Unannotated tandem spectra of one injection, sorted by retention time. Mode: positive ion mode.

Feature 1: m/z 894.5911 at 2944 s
mz, I
91.0549, 6
99.8669, 6
121.0999, 6
184.0722, 22
251.0776, 6
296.8216, 7
299.9564, 11
341.3065, 12
414.9348, 7
431.7082, 7
454.1143, 6
473.9647, 6
480.2009, 7
560.0708, 5
644.2482, 6
651.5314, 94
722.9432, 6
757.4294, 100

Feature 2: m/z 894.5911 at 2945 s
mz, I
239.1206, 2
312.3138, 4
388.4300, 4
522.3107, 2
566.3242, 5
623.5012, 4
651.5614, 18
709.1218, 3
710.6405, 3
753.4196, 4
757.5242, 31
807.6685, 5
835.5925, 9
836.6383, 100
855.6969, 8
860.2968, 2
876.6664, 16
877.6892, 3

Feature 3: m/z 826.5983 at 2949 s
mz, I
184.0830, 17
185.0919, 16
245.1320, 8
358.1597, 3
395.4091, 6
416.1904, 10
476.2273, 3
649.7097, 7
655.7366, 5
728.6578, 28
753.4545, 16
798.8818, 24
808.7039, 100
809.9299, 8

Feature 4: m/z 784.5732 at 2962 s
mz, I
184.0426, 100
186.1318, 12
263.0272, 4
271.0828, 14
518.3889, 12
582.6108, 7
599.4042, 8
619.8256, 5
643.8186, 7
647.4008, 11
648.1403, 24
686.5026, 10
692.5637, 19
699.5757, 12
705.2086, 9
736.0151, 8
766.4354, 18

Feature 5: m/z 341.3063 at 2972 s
mz, I
81.0605, 15
85.0665, 13
99.0988, 5
103.1033, 7
109.1077, 29
111.1268, 17
121.0991, 4
125.1053, 5
137.1299, 29
151.0704, 9
163.1154, 7
179.0720, 7
193.1659, 4
215.0955, 4
247.2291, 6
265.2922, 20
267.1845, 70
285.2622, 100

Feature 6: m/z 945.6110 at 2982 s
mz, I
319.1133, 5
346.3386, 2
436.5255, 3
438.1956, 3
609.2034, 2
627.6083, 7
652.7894, 4
653.3977, 3
758.6541, 3
759.5438, 7
760.4705, 100
778.6077, 5
857.5138, 7
858.5411, 26
873.4958, 7
881.8495, 2
887.6340, 4
927.4266, 12

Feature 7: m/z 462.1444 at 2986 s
mz, I
146.1217, 4
149.0448, 27
150.0430, 5
184.0697, 3
197.0218, 8
290.9397, 4
319.7576, 3
334.8287, 3
341.0173, 15
342.0176, 70
359.0277, 29
360.0280, 100
363.2487, 3
390.8773, 3
428.0916, 3
429.1016, 4
430.0872, 26

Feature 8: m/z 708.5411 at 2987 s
mz, I
124.9996, 3
184.0730, 100
185.0766, 25
186.0774, 10

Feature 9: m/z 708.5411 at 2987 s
mz, I
184.0079, 100
185.0067, 29
186.0303, 13

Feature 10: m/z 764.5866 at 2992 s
mz, I
184.0629, 59
283.2084, 12
341.2120, 22
370.2170, 11
421.3225, 19
507.3831, 25
511.2166, 18
552.3042, 18
597.5809, 14
623.6139, 77
624.7184, 37
665.7445, 15
666.5181, 78
720.4741, 15
721.4845, 41
728.5685, 22
746.6349, 100
749.5604, 7

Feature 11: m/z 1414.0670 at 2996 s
mz, I
706.6027, 83
707.5546, 100
708.5605, 23
720.5848, 11
721.5809, 14
722.5648, 4
889.6442, 5
890.6615, 7
891.6407, 3
1354.0392, 4
1355.0112, 2

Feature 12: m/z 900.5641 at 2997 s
mz, I
432.3618, 3
512.6165, 3
634.4336, 5
641.8281, 3
714.2644, 4
715.5104, 100
802.5187, 7
804.4437, 4
813.4620, 13
854.5798, 2
863.5155, 2
882.5350, 8

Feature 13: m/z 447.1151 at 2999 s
mz, I
85.1215, 2
141.0658, 12
289.0724, 21
307.1586, 3
430.2325, 5
431.0958, 100

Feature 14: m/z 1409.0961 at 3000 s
mz, I
685.6571, 5
703.7039, 68
704.6470, 3
705.6298, 2
706.5720, 82
717.7125, 6
720.6492, 5
799.7950, 2
809.7009, 2
888.9717, 10
889.7162, 100
1351.2408, 2
1376.5049, 2

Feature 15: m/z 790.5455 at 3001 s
mz, I
184.0487, 16
311.1553, 3
312.2996, 3
341.3996, 2
450.3832, 2
506.2260, 3
524.3153, 7
603.6223, 10
604.5953, 18
605.6628, 100
647.6595, 3
648.5793, 7
649.6001, 44
650.5634, 2
651.7459, 4
653.6771, 11
692.6411, 22
772.7368, 7

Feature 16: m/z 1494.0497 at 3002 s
mz, I
306.1733, 12
450.3596, 18
650.1594, 25
706.6011, 97
707.6029, 41
710.4565, 17
720.4923, 32
732.0392, 29
787.8205, 23
788.4991, 29
789.7022, 47
802.9142, 17
804.9126, 30
889.6581, 43
1265.8154, 12
1462.0826, 63
1476.8800, 100
1478.7509, 21

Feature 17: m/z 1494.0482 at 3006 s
mz, I
706.6361, 100
708.7739, 10
720.7993, 9
730.6598, 6
772.1258, 4
787.7085, 27
788.7552, 16
836.2505, 10
971.6089, 10
979.2268, 10
1010.6997, 10
1372.9406, 4
1435.0995, 14
1435.8140, 18
1448.3806, 16
1491.7689, 7
1494.0532, 10

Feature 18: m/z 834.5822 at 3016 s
mz, I
184.0859, 100
184.9977, 16
186.0467, 5
341.3353, 11
365.1922, 11
507.2643, 9
545.3237, 3
546.4819, 5
595.4141, 5
618.0496, 4
649.6080, 17
736.7424, 32
789.6068, 9

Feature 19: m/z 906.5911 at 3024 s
mz, I
184.0028, 16
429.0963, 100
467.2101, 22
496.2886, 20
629.7943, 94
686.5819, 21
721.6437, 22
724.0116, 20
736.5441, 20
772.7002, 16
775.7650, 17
819.3843, 22
826.8816, 16
846.6542, 21
848.7496, 36
874.4524, 24
888.5663, 94
889.7129, 59

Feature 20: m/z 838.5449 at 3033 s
mz, I
651.6042, 11
652.5588, 17
653.5675, 100
740.6914, 4

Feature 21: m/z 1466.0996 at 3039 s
mz, I
732.7939, 100
733.6520, 98
734.5768, 25
746.6203, 12
747.6281, 16
748.6453, 5
915.6530, 4
916.6444, 7
917.6581, 2
1406.0529, 4
1407.0864, 3

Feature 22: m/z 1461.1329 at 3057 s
mz, I
729.6528, 60
732.5770, 78
743.5640, 5
746.6721, 7
912.5533, 2
915.6196, 100
916.4504, 4
1402.0294, 2

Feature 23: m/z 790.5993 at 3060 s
mz, I
91.0535, 4
127.1110, 4
184.0727, 100
341.3044, 26
352.2584, 5
365.2401, 5
419.6853, 4
517.9445, 4
603.5108, 4
649.5178, 18
651.5236, 7
692.5569, 17
753.5559, 5

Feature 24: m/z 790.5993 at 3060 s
mz, I
337.0241, 8
406.4467, 6
449.1013, 11
468.2678, 14
605.7784, 18
618.8664, 9
649.6309, 100
679.3633, 4
692.8820, 59

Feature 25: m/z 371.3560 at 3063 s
mz, I
135.1358, 42
136.0711, 35
148.1270, 48
162.1754, 34
190.1550, 37
191.1527, 45
204.1423, 56
220.2266, 38
234.2192, 36
235.2462, 48
244.2626, 100
245.2003, 84
249.2630, 64
259.3116, 48
261.2123, 53
275.2337, 48
288.2644, 34
289.3448, 85

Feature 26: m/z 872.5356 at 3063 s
mz, I
102.0548, 2
120.9660, 19
124.0367, 7
222.0134, 100
651.5334, 8
673.5153, 19

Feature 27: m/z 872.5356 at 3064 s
mz, I
221.9147, 84
588.3673, 3
651.5179, 12
673.5344, 77
771.4612, 100

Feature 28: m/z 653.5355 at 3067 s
mz, I
145.0312, 18
159.0625, 13
169.0273, 16
171.1238, 23
173.1215, 17
198.0624, 13
199.1281, 15
211.0659, 15
213.0930, 17
225.1570, 17
267.3056, 13
327.2166, 13
341.2669, 100
342.2418, 97
343.3552, 81
367.3375, 16
368.2289, 18
369.3254, 19

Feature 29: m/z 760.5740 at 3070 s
mz, I
183.9909, 100
185.0385, 19
195.0379, 4
378.2274, 3
496.3422, 4
504.3254, 8
504.9439, 3
522.2794, 3
566.7371, 4
662.7814, 3

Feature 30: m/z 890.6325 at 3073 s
mz, I
672.6051, 3
704.6400, 3
705.7003, 4
707.3778, 100
753.6455, 2
831.4220, 49
832.5837, 4
834.6985, 2
872.7426, 5
873.9585, 3

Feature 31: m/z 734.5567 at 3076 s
mz, I
183.9940, 100
184.9832, 29
186.0848, 11

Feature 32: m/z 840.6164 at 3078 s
mz, I
184.1401, 5
368.2640, 2
476.3684, 2
572.3569, 2
652.7597, 12
653.6337, 24
654.6413, 24
655.6504, 100
657.3771, 11
699.7288, 4
700.6665, 4
742.6178, 3
780.3107, 3
781.4280, 27
782.7112, 8
822.7542, 3

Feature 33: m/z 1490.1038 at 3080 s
mz, I
732.5771, 96
733.5558, 18
746.5500, 16
758.5570, 100
759.5404, 19
772.6320, 15
773.6558, 3
915.5989, 8
941.6516, 7
1431.0472, 6
1432.0808, 2

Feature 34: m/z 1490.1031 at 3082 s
mz, I
732.5723, 94
746.5938, 14
758.5844, 100
759.3744, 5
772.5616, 15
915.5983, 6
941.6195, 7
1431.0564, 5

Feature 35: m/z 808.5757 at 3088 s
mz, I
183.9852, 100
185.0414, 15
186.0382, 3
465.1840, 4
623.9005, 2
667.4335, 9
749.5059, 5
750.5873, 2

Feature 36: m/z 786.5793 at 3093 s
mz, I
124.9995, 4
184.0729, 100
185.0765, 40
186.0772, 40
187.0806, 9

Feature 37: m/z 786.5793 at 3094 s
mz, I
184.0189, 100
185.1171, 31
185.9792, 63
187.0177, 9
422.9410, 3
464.0956, 4
481.4910, 4
498.4045, 4
528.5323, 10
529.4620, 4
546.3747, 3
650.2051, 3

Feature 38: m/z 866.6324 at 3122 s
mz, I
184.0324, 47
257.9803, 14
289.9061, 2
320.1234, 4
402.4307, 13
419.3329, 8
479.7410, 8
510.3703, 10
567.7271, 7
645.6729, 7
681.8041, 3
683.4998, 64
725.8217, 6
730.4868, 19
807.3102, 100
808.4603, 34
848.8657, 20

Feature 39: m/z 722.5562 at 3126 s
mz, I
184.0609, 100
185.1093, 37
186.1809, 6
211.0862, 4
311.3303, 4
312.1262, 4
478.4795, 7
482.8013, 4
598.4614, 62
624.5159, 16
625.7347, 4

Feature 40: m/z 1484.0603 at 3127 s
mz, I
721.9225, 11
722.7913, 4
724.5529, 7
761.4532, 4
762.9236, 2
845.3726, 5
1185.3031, 13
1400.2563, 100

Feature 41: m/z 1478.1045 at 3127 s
mz, I
720.5679, 100
734.5502, 15
751.3730, 4
758.5546, 74
759.5748, 14
772.6288, 9
805.9095, 7
844.9443, 7
903.6154, 12
941.7990, 9
944.5514, 12
1419.0454, 6

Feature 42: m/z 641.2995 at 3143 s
mz, I
267.2390, 59
340.0105, 23
622.4703, 4
624.2297, 100

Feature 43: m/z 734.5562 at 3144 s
mz, I
184.0675, 100
185.0549, 30
186.1061, 4
198.0388, 7
395.1407, 3
402.3184, 3

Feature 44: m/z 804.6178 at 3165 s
mz, I
101.1167, 5
122.1421, 5
146.9813, 41
184.0728, 100
186.9920, 7
201.9204, 6
205.0583, 5
209.8979, 5
261.1100, 5
293.9980, 6
313.2759, 9
444.2003, 5
525.6798, 7
599.5048, 11
621.4831, 93
804.6282, 41

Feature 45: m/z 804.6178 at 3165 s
mz, I
184.1165, 19
267.1267, 21
293.1577, 13
447.3840, 7
520.2667, 15
522.1205, 23
548.3780, 8
621.7206, 17
649.4185, 24
665.8010, 11
706.7040, 43
745.5571, 100
746.1978, 18
786.5262, 3

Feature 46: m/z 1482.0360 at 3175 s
mz, I
184.0726, 100
212.7890, 4
288.6862, 5
313.2726, 6
364.6721, 5
437.4496, 5
513.1694, 4
538.0669, 5
575.4993, 5
599.5113, 6
600.5010, 11
649.4935, 8
803.4996, 5
1128.8629, 5
1151.2761, 5
1234.4343, 4
1263.1019, 7
1298.4207, 12

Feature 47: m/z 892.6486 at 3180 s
mz, I
228.0071, 42
368.7341, 21
504.4391, 100
709.2246, 20
874.8817, 49

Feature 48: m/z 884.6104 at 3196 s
mz, I
184.0529, 100
278.0652, 15
434.3906, 4
457.1642, 3
476.2286, 10
537.1694, 12
544.5538, 10
556.4524, 6
572.4658, 8
598.3055, 7
658.1736, 13
699.5498, 10
761.5699, 11
797.5496, 26
823.9038, 14
825.6156, 15
827.4210, 8
866.5715, 19

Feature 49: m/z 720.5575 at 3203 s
mz, I
183.9928, 100
185.0072, 22
186.0304, 9
285.2575, 9
313.2499, 11
523.4659, 16
541.3638, 22
577.4595, 3
579.4896, 46

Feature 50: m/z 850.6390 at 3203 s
mz, I
119.0851, 6
141.8809, 6
184.0728, 100
219.2238, 7
226.9419, 7
272.8275, 7
352.0916, 6
396.9877, 6
450.4069, 7
486.3381, 7
558.4377, 6
587.9764, 6
613.4246, 6
626.5085, 9
631.7089, 7
665.5520, 13
673.3806, 7
826.0487, 8

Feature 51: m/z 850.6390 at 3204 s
mz, I
244.2803, 29
327.0374, 20
449.2352, 28
466.4099, 33
490.4464, 29
547.3943, 20
564.2471, 50
565.4430, 19
592.2238, 19
615.3716, 22
651.8589, 36
665.6077, 100
752.5674, 37
763.1376, 22
768.4003, 30
769.6129, 36
832.6204, 57
840.9781, 38

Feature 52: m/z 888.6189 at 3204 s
mz, I
282.9649, 90
465.4099, 13
605.5608, 22
606.5469, 64
628.6397, 50
646.5750, 17
656.5127, 14
680.7648, 17
703.5322, 54
705.3977, 19
733.2192, 13
747.6017, 48
760.5272, 15
806.7295, 70
828.7627, 17
829.4426, 24
845.6194, 100
870.8512, 21

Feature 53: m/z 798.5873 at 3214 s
mz, I
184.0092, 100
185.0001, 26
185.9672, 13
528.5084, 2

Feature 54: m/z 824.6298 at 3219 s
mz, I
115.9016, 3
129.8756, 3
137.0158, 4
143.0505, 3
184.0730, 100
185.0767, 11
198.0875, 14
260.9474, 4
283.2653, 6
311.2929, 4
318.7912, 4
440.7245, 3
490.0642, 4
556.4844, 3
557.4100, 4
576.5417, 3
640.1238, 4
695.8955, 3

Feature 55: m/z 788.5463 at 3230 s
mz, I
184.0015, 3
293.2089, 2
448.3931, 2
504.3611, 2
506.1906, 2
571.7620, 2
603.5881, 18
647.5149, 96
651.5751, 5
665.4150, 3
690.5601, 8
729.4519, 21
745.5975, 100
746.5610, 4

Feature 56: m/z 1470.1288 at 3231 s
mz, I
734.6655, 82
735.5560, 100
736.5336, 24
748.6056, 12
749.5903, 15
750.6086, 4
917.6313, 5
918.6498, 7
919.6215, 2
1410.0652, 4
1411.1538, 2

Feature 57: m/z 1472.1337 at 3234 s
mz, I
124.9996, 4
184.0730, 100
185.0767, 22
186.0773, 11
736.5755, 2

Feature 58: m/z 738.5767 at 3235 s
mz, I
124.9996, 3
184.0729, 100
185.0766, 42
186.0773, 44
187.0806, 9

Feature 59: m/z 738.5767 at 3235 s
mz, I
184.0183, 100
184.9913, 60
186.0984, 48
187.0323, 2
188.0898, 2
498.5621, 2

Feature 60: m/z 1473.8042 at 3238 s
mz, I
124.9995, 4
184.0729, 100
185.0765, 25
186.0772, 17
187.0805, 3

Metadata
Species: Mus musculus
Acquired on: LTQ Orbitrap Velos
Sample: method: LC-MS/MS lipidomics, positive mode, C18 150 mm; strain: C57BL/6J; material: brain cortex; treatment: mock (PBS); extract: MPLEx chloroform/methanol, lipid phase; time: 2 days
Data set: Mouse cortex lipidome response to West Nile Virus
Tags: omics, lipidomics, WNV
Repository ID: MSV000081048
